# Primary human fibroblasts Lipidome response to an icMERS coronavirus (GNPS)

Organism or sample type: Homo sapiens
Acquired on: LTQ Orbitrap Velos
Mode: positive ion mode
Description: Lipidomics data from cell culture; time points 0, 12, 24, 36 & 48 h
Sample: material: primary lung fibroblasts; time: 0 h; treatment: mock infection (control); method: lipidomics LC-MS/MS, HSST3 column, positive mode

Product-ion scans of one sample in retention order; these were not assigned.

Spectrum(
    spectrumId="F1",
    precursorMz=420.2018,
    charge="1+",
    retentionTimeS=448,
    peakList=[(97.065, 6), (99.044, 6), (101.060, 27), (115.075, 5), (121.065, 5), (123.080, 7), (123.116, 7), (124.834, 4), (129.054, 5), (149.059, 9), (163.075, 8), (164.105, 4), (184.815, 4), (220.132, 47), (262.173, 4), (292.201, 100), (318.182, 25), (336.191, 15), (346.248, 12), (361.225, 6), (362.247, 4), (373.233, 15), (374.242, 81), (375.244, 16), (387.247, 6), (388.260, 14), (389.264, 9), (402.236, 11)]
)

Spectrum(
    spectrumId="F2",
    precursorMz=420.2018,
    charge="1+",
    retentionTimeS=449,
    peakList=[(123.098, 4), (220.122, 6), (274.165, 4), (283.095, 6), (292.151, 31), (293.220, 3), (302.190, 9), (318.306, 11), (319.277, 4), (336.289, 6), (344.277, 3), (345.210, 3), (360.227, 7), (361.276, 8), (362.315, 10), (369.262, 6), (374.209, 16), (375.305, 12), (376.306, 5), (384.292, 6), (385.266, 7), (388.318, 20), (389.289, 5), (392.380, 3), (401.288, 6), (402.267, 68), (403.192, 100), (404.060, 6)]
)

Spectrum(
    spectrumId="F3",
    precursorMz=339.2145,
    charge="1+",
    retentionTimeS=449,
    peakList=[(163.072, 26), (233.150, 4), (239.124, 3), (245.150, 6), (263.161, 100), (309.202, 6), (339.212, 11)]
)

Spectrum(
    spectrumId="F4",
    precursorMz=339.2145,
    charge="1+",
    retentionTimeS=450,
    peakList=[(251.305, 3), (263.165, 100), (263.806, 5), (303.233, 5), (307.207, 6), (309.233, 11), (321.239, 22)]
)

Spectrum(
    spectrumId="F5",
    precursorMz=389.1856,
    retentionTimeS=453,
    peakList=[(97.034, 4), (105.080, 92), (106.075, 47), (107.063, 13), (119.036, 5), (127.026, 20), (128.085, 9), (129.066, 5), (137.177, 5), (145.091, 4), (234.178, 5), (246.225, 5), (247.141, 7), (263.165, 5), (264.194, 13), (265.173, 23), (266.222, 14), (267.277, 14), (271.240, 4), (281.292, 14), (282.164, 38), (283.123, 61), (329.329, 5), (333.258, 100), (343.331, 4), (357.312, 7), (371.290, 24), (372.289, 7)]
)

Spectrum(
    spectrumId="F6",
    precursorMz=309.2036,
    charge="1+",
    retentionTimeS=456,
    peakList=[(109.135, 4), (123.137, 6), (140.103, 3), (151.173, 3), (193.165, 6), (195.160, 4), (207.235, 6), (209.172, 4), (210.945, 4), (221.226, 3), (233.218, 5), (235.277, 7), (237.161, 6), (239.230, 10), (245.259, 4), (247.229, 4), (249.306, 5), (251.191, 12), (253.242, 8), (263.297, 12), (265.263, 5), (273.319, 10), (277.235, 37), (291.259, 100)]
)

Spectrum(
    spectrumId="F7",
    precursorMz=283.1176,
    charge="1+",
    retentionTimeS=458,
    peakList=[(119.072, 22), (129.026, 5), (147.070, 4), (211.217, 5), (227.148, 5), (237.208, 3), (239.212, 3), (247.143, 4), (265.157, 100), (265.839, 7)]
)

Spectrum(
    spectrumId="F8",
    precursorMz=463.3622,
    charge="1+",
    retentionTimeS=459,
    peakList=[(334.732, 5), (376.310, 100), (403.239, 3), (405.313, 13), (431.273, 3), (445.337, 15), (446.210, 12), (454.247, 3), (454.905, 3)]
)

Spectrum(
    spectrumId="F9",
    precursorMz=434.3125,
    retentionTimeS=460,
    peakList=[(98.984, 21), (105.070, 11), (106.073, 6), (115.075, 15), (121.064, 5), (143.070, 4), (292.201, 20), (374.242, 3), (376.258, 100), (377.262, 5), (390.274, 7), (434.313, 5)]
)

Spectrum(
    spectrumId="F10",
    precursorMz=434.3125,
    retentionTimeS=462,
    peakList=[(123.063, 3), (292.160, 18), (322.002, 4), (350.303, 7), (371.214, 6), (374.350, 5), (376.288, 98), (377.262, 3), (388.191, 28), (389.216, 100), (389.997, 4), (391.437, 3), (392.310, 49), (399.324, 5), (402.407, 5), (406.430, 8), (415.479, 4), (416.290, 30), (417.330, 19)]
)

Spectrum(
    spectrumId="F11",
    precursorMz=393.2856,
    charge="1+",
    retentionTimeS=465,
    peakList=[(106.894, 3), (164.107, 5), (308.196, 9), (310.174, 14), (376.219, 5), (376.256, 4), (377.261, 100)]
)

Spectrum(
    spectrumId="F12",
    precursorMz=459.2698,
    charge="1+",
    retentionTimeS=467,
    peakList=[(233.181, 10), (245.192, 20), (251.234, 15), (252.139, 9), (277.153, 30), (287.257, 9), (309.190, 36), (313.295, 9), (321.258, 54), (329.245, 11), (343.198, 12), (367.233, 9), (371.231, 17), (384.252, 12), (387.111, 11), (396.266, 12), (399.176, 34), (400.692, 19), (401.352, 16), (403.235, 53), (413.291, 20), (415.328, 17), (424.380, 12), (426.378, 13), (427.238, 88), (440.390, 17), (441.310, 100), (442.264, 55)]
)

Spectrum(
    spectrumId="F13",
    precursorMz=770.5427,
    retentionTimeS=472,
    peakList=[(395.345, 52), (463.315, 29), (479.947, 12), (493.232, 10), (545.502, 25), (575.423, 10), (629.687, 12), (652.466, 10), (659.568, 13), (660.898, 12), (670.511, 11), (674.227, 11), (675.610, 10), (681.474, 10), (707.520, 14), (708.177, 11), (710.448, 11), (712.607, 14), (727.221, 14), (734.273, 10), (735.681, 28), (738.535, 19), (739.350, 10), (740.383, 13), (741.554, 14), (752.623, 100), (753.599, 90), (762.116, 51)]
)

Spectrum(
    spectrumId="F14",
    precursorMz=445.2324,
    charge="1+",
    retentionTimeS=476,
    peakList=[(217.203, 4), (249.130, 4), (311.292, 4), (341.166, 9), (350.236, 6), (357.304, 4), (369.279, 4), (371.305, 5), (376.280, 8), (383.128, 4), (410.285, 8), (411.015, 3), (412.500, 4), (413.323, 8), (427.205, 15), (428.337, 12), (429.173, 100)]
)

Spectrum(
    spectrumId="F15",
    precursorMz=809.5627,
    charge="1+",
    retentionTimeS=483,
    peakList=[(376.416, 30), (416.235, 23), (423.171, 15), (431.422, 17), (433.231, 17), (434.227, 44), (551.334, 20), (624.765, 66), (691.794, 23), (703.381, 17), (709.634, 14), (711.856, 34), (713.661, 13), (719.603, 14), (721.540, 31), (722.580, 18), (723.708, 14), (749.386, 17), (751.539, 18), (761.645, 15), (765.574, 12), (773.491, 15), (774.665, 30), (777.625, 57), (778.487, 15), (791.595, 100), (792.646, 34), (800.628, 12)]
)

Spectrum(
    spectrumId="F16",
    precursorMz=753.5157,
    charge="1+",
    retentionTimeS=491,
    peakList=[(106.898, 6), (129.910, 4), (275.829, 5), (323.029, 6), (376.259, 58), (377.261, 100), (378.264, 52), (392.287, 5), (645.348, 5)]
)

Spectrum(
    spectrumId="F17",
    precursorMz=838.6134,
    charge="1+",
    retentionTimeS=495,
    peakList=[(653.066, 6), (653.685, 100), (751.708, 4), (757.600, 4), (780.187, 5), (795.240, 7), (803.332, 3), (806.538, 6), (807.425, 4), (820.389, 7), (821.500, 12)]
)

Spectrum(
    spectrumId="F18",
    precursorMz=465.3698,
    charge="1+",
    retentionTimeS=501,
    peakList=[(179.087, 3), (221.173, 4), (317.227, 3), (335.200, 10), (349.216, 5), (352.322, 6), (353.387, 5), (363.244, 9), (376.352, 41), (377.250, 82), (378.292, 100), (383.259, 4), (391.109, 5), (403.280, 4), (405.272, 15), (406.408, 5), (407.375, 15), (408.271, 4), (409.265, 3), (420.281, 3), (421.279, 7), (433.303, 8), (446.428, 6), (447.432, 36), (448.431, 10)]
)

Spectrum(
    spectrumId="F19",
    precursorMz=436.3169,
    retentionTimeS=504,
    peakList=[(199.789, 3), (202.106, 4), (376.257, 15), (377.262, 100), (378.264, 5), (410.921, 3), (419.206, 3)]
)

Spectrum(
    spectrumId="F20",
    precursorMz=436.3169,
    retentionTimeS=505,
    peakList=[(376.329, 23), (377.324, 100), (378.315, 9), (418.330, 6), (419.356, 11)]
)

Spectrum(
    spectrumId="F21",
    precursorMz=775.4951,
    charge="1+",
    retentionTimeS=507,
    peakList=[(171.137, 4), (398.240, 60), (399.243, 100), (400.246, 55)]
)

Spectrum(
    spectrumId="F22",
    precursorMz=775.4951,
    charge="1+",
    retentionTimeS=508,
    peakList=[(398.298, 63), (399.276, 100), (400.292, 64), (758.622, 4)]
)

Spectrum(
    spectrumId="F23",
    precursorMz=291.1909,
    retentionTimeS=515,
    peakList=[(123.157, 3), (149.097, 23), (153.095, 3), (163.130, 6), (167.156, 5), (169.171, 7), (179.124, 5), (189.200, 8), (195.156, 5), (207.103, 6), (209.119, 62), (217.158, 3), (218.237, 10), (219.158, 6), (221.201, 4), (231.221, 18), (233.154, 13), (235.236, 9), (245.239, 17), (247.261, 7), (249.099, 7), (255.266, 12), (259.183, 5), (261.199, 4), (263.184, 16), (273.152, 100), (274.221, 54), (275.226, 8)]
)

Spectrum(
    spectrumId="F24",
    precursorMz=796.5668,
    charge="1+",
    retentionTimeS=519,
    peakList=[(381.176, 20), (403.369, 15), (421.384, 43), (425.267, 16), (440.305, 19), (466.371, 15), (496.214, 15), (517.347, 14), (523.406, 25), (623.365, 16), (648.584, 28), (656.374, 20), (683.559, 18), (709.815, 20), (711.496, 23), (715.480, 20), (718.462, 15), (722.318, 17), (736.563, 44), (737.420, 45), (738.463, 40), (739.481, 32), (747.706, 20), (761.097, 20), (761.880, 16), (764.394, 15), (778.502, 100), (779.536, 42)]
)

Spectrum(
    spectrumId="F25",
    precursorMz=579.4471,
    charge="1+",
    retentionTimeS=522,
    peakList=[(143.001, 3), (144.063, 100), (203.227, 20), (204.124, 82), (309.183, 13), (503.444, 4), (519.384, 92), (521.538, 7), (547.390, 34), (561.456, 12), (562.389, 7), (567.930, 5)]
)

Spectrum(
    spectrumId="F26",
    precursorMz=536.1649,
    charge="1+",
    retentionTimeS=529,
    peakList=[(147.065, 3), (149.044, 61), (167.055, 18), (221.084, 12), (223.063, 9), (225.042, 8), (239.094, 7), (281.050, 61), (299.061, 100), (326.965, 8), (341.017, 8), (344.975, 33), (355.068, 3), (359.028, 14), (415.035, 19)]
)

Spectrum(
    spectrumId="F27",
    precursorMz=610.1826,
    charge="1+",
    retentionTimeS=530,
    peakList=[(149.044, 16), (167.055, 5), (221.083, 24), (239.094, 16), (266.998, 4), (281.050, 11), (285.009, 28), (299.061, 22), (344.975, 5), (355.069, 100), (400.984, 11), (415.035, 11), (418.994, 8)]
)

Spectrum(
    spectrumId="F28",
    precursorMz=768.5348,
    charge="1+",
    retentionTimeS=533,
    peakList=[(376.373, 14), (393.394, 25), (515.621, 4), (526.039, 17), (584.596, 3), (627.545, 4), (647.518, 4), (691.557, 9), (732.490, 10), (751.494, 100)]
)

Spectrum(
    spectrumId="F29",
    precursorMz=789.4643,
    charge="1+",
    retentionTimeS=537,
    peakList=[(414.263, 100), (603.825, 12), (604.645, 98), (757.489, 11), (771.469, 15), (772.633, 39)]
)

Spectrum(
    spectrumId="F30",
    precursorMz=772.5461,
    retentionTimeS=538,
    peakList=[(182.111, 13), (290.206, 12), (369.236, 14), (371.143, 20), (397.419, 12), (398.246, 36), (467.423, 12), (480.516, 12), (589.535, 13), (617.289, 17), (623.124, 13), (653.629, 13), (654.575, 22), (668.365, 22), (674.819, 12), (695.660, 12), (698.641, 15), (711.013, 26), (726.668, 14), (728.475, 17), (737.542, 12), (740.393, 63), (741.552, 20), (754.311, 31), (755.542, 33), (763.625, 100), (764.673, 17), (772.557, 58)]
)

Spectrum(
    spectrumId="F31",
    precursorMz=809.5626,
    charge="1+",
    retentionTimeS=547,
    peakList=[(413.235, 29), (434.377, 46), (435.340, 27), (483.413, 34), (623.772, 36), (624.796, 87), (645.653, 33), (670.642, 22), (677.584, 30), (679.576, 77), (680.594, 21), (693.563, 27), (701.522, 23), (707.907, 24), (711.574, 28), (712.552, 25), (720.937, 22), (722.660, 44), (747.492, 24), (749.644, 68), (750.698, 38), (751.602, 23), (774.316, 22), (777.465, 100), (778.564, 48), (791.384, 87), (792.039, 65), (792.819, 41)]
)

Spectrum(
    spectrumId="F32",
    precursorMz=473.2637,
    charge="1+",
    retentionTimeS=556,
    peakList=[(253.191, 27), (265.283, 11), (283.213, 23), (303.245, 10), (339.135, 10), (343.244, 9), (357.374, 13), (371.342, 23), (372.325, 21), (373.365, 11), (383.297, 11), (389.289, 14), (396.358, 10), (397.185, 14), (399.384, 19), (409.475, 13), (413.304, 32), (415.322, 30), (416.381, 13), (417.279, 17), (427.444, 12), (437.328, 20), (438.476, 15), (441.256, 73), (454.437, 26), (455.330, 100), (456.344, 61), (464.670, 12)]
)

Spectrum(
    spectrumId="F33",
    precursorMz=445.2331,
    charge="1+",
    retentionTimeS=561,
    peakList=[(341.138, 7), (371.372, 4), (385.267, 4), (387.438, 4), (413.334, 4), (427.357, 12), (428.415, 6), (429.186, 100)]
)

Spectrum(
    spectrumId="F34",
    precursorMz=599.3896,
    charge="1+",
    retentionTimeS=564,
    peakList=[(166.198, 4), (184.188, 6), (216.113, 62), (298.215, 95), (298.997, 5), (302.210, 36), (345.241, 4), (385.320, 89), (416.311, 65), (424.460, 7), (467.426, 100), (538.552, 7), (539.427, 4), (541.467, 4), (567.418, 4), (581.554, 11)]
)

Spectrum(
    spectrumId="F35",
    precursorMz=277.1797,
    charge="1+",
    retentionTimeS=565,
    peakList=[(93.070, 17), (95.085, 8), (109.101, 81), (111.080, 4), (113.096, 3), (121.028, 5), (123.080, 3), (135.080, 15), (137.096, 25), (149.023, 23), (149.059, 100), (155.106, 6), (177.091, 5), (189.127, 15), (201.127, 5), (203.070, 9), (203.106, 3), (215.143, 20), (217.121, 3), (217.158, 35), (231.137, 3), (245.117, 9), (245.150, 4), (247.166, 4), (259.132, 4), (259.169, 28), (259.206, 4), (277.176, 55)]
)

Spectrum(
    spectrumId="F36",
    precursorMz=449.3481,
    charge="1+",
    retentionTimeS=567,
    peakList=[(376.330, 100), (390.437, 4), (391.463, 4), (417.260, 5), (431.353, 12), (432.331, 3)]
)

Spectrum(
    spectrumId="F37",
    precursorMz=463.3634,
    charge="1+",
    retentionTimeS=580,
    peakList=[(353.231, 4), (376.259, 100), (412.209, 3), (446.177, 11), (463.363, 13)]
)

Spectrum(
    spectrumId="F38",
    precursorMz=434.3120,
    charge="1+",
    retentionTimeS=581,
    peakList=[(98.984, 9), (123.118, 4), (127.952, 3), (167.049, 4), (238.170, 4), (249.160, 5), (277.922, 3), (284.692, 3), (302.172, 4), (316.382, 3), (334.724, 8), (350.242, 19), (376.259, 100), (384.730, 3), (415.153, 3), (416.289, 32), (434.311, 46)]
)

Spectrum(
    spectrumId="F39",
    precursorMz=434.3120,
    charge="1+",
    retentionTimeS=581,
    peakList=[(321.004, 3), (322.021, 5), (323.072, 3), (333.276, 4), (334.683, 17), (357.367, 4), (358.291, 4), (374.334, 4), (375.358, 4), (376.371, 76), (384.821, 6), (389.364, 5), (402.281, 4), (406.346, 5), (416.343, 100), (417.286, 16), (434.310, 39)]
)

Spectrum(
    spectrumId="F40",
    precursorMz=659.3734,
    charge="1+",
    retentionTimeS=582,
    peakList=[(356.353, 16), (357.286, 19), (371.270, 15), (413.287, 15), (425.302, 21), (435.272, 17), (471.438, 22), (511.341, 23), (547.536, 38), (557.375, 18), (559.389, 16), (565.561, 32), (574.457, 16), (585.503, 34), (587.136, 17), (595.458, 23), (599.397, 72), (601.392, 47), (614.760, 18), (623.371, 22), (624.389, 35), (627.249, 79), (631.741, 53), (638.309, 23), (640.617, 56), (641.516, 100), (642.438, 28), (650.446, 17)]
)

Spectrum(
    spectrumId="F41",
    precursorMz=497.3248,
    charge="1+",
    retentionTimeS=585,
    peakList=[(255.207, 5), (270.262, 6), (281.222, 8), (307.272, 4), (311.151, 4), (361.418, 4), (365.291, 9), (367.226, 4), (379.284, 9), (391.112, 4), (394.998, 4), (397.194, 4), (409.398, 7), (410.223, 100), (421.321, 5), (423.305, 7), (433.372, 5), (435.224, 4), (437.283, 23), (438.298, 4), (439.352, 18), (441.386, 6), (451.308, 6), (461.237, 10), (465.333, 27), (467.420, 6), (479.300, 77), (480.427, 28)]
)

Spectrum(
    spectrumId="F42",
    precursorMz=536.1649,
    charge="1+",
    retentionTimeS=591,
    peakList=[(149.044, 51), (167.055, 15), (221.083, 10), (223.063, 9), (225.042, 3), (239.094, 7), (281.050, 57), (299.061, 100), (326.964, 5), (341.016, 9), (344.975, 22), (359.027, 16), (415.035, 46), (503.104, 4)]
)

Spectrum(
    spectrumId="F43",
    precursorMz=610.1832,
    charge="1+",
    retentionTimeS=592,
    peakList=[(149.044, 45), (167.055, 14), (187.096, 8), (221.083, 52), (225.042, 6), (239.094, 32), (266.998, 12), (281.050, 27), (285.009, 94), (299.061, 49), (326.965, 3), (339.038, 3), (344.975, 15), (355.069, 100), (400.984, 25), (415.035, 9), (418.994, 15)]
)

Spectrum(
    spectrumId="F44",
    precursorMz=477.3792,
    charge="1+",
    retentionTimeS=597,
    peakList=[(102.087, 89), (209.083, 100), (309.205, 7), (364.292, 9), (376.340, 23), (390.315, 19), (403.336, 4), (417.167, 4), (419.335, 6), (445.292, 5), (459.435, 19), (460.392, 14)]
)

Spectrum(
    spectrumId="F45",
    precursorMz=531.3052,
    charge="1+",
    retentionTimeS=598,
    peakList=[(156.075, 8), (255.205, 8), (376.337, 37), (383.331, 9), (387.289, 34), (401.343, 7), (402.375, 7), (403.391, 15), (407.314, 9), (415.356, 13), (417.253, 12), (429.337, 12), (430.368, 21), (431.416, 12), (444.415, 11), (457.467, 14), (467.483, 8), (469.290, 8), (471.290, 78), (473.407, 30), (477.452, 8), (495.461, 18), (496.365, 17), (499.392, 50), (503.317, 8), (513.302, 100), (514.346, 35), (515.328, 8)]
)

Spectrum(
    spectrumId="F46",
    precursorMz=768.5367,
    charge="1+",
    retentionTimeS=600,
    peakList=[(337.677, 15), (393.387, 14), (434.330, 13), (496.485, 15), (567.181, 12), (583.594, 16), (624.461, 13), (627.712, 27), (636.500, 13), (638.489, 13), (666.426, 23), (670.699, 25), (683.414, 17), (685.984, 15), (693.208, 12), (709.634, 16), (715.408, 22), (726.108, 15), (728.324, 27), (733.115, 31), (733.733, 41), (736.498, 58), (741.394, 23), (748.663, 12), (750.369, 100), (751.440, 84), (760.046, 13), (760.748, 15)]
)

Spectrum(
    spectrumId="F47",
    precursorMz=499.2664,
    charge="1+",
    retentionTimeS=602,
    peakList=[(123.115, 7), (210.183, 11), (227.189, 17), (251.236, 8), (255.293, 7), (267.267, 44), (272.294, 16), (302.309, 7), (309.262, 12), (311.356, 10), (353.280, 7), (355.386, 9), (367.296, 9), (411.372, 11), (412.357, 43), (423.350, 12), (424.663, 7), (425.349, 12), (426.495, 10), (439.353, 27), (441.422, 49), (453.415, 11), (463.488, 12), (464.374, 10), (467.327, 20), (481.279, 100), (482.407, 32), (490.758, 16)]
)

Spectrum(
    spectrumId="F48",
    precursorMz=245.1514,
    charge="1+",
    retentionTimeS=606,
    peakList=[(121.100, 4), (123.147, 9), (131.142, 5), (135.078, 11), (137.151, 7), (139.151, 6), (147.076, 6), (149.195, 23), (151.152, 5), (159.178, 10), (161.103, 12), (163.180, 6), (171.175, 14), (173.130, 20), (175.171, 28), (177.157, 5), (186.030, 4), (187.136, 60), (189.157, 34), (199.196, 18), (201.228, 13), (203.181, 46), (207.169, 5), (209.065, 5), (213.197, 13), (217.198, 42), (227.069, 100), (228.211, 19)]
)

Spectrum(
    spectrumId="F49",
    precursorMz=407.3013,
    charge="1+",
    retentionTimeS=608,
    peakList=[(305.224, 5), (306.200, 4), (307.219, 10), (376.320, 3), (389.356, 14), (390.323, 100)]
)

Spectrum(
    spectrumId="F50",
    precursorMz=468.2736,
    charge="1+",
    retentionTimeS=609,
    peakList=[(235.239, 7), (239.146, 7), (335.243, 7), (336.299, 12), (348.363, 12), (353.233, 8), (376.388, 10), (379.397, 8), (380.289, 6), (383.210, 8), (384.337, 8), (391.298, 7), (393.403, 7), (394.323, 9), (405.215, 9), (408.310, 26), (409.384, 15), (410.304, 52), (411.312, 7), (412.340, 7), (421.349, 9), (432.445, 11), (433.347, 17), (436.308, 18), (449.446, 33), (450.342, 100), (451.400, 74), (459.349, 8)]
)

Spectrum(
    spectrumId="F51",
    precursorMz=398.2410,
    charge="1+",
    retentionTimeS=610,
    peakList=[(228.144, 5), (251.187, 8), (253.286, 5), (268.231, 5), (295.290, 5), (296.230, 9), (297.333, 7), (299.245, 5), (309.239, 9), (312.761, 7), (321.308, 6), (323.383, 5), (324.267, 9), (335.336, 20), (336.304, 5), (338.254, 21), (339.155, 7), (340.391, 14), (342.257, 5), (353.108, 61), (354.306, 5), (363.268, 33), (366.376, 61), (370.356, 7), (371.180, 5), (380.283, 92), (381.330, 100), (390.091, 11)]
)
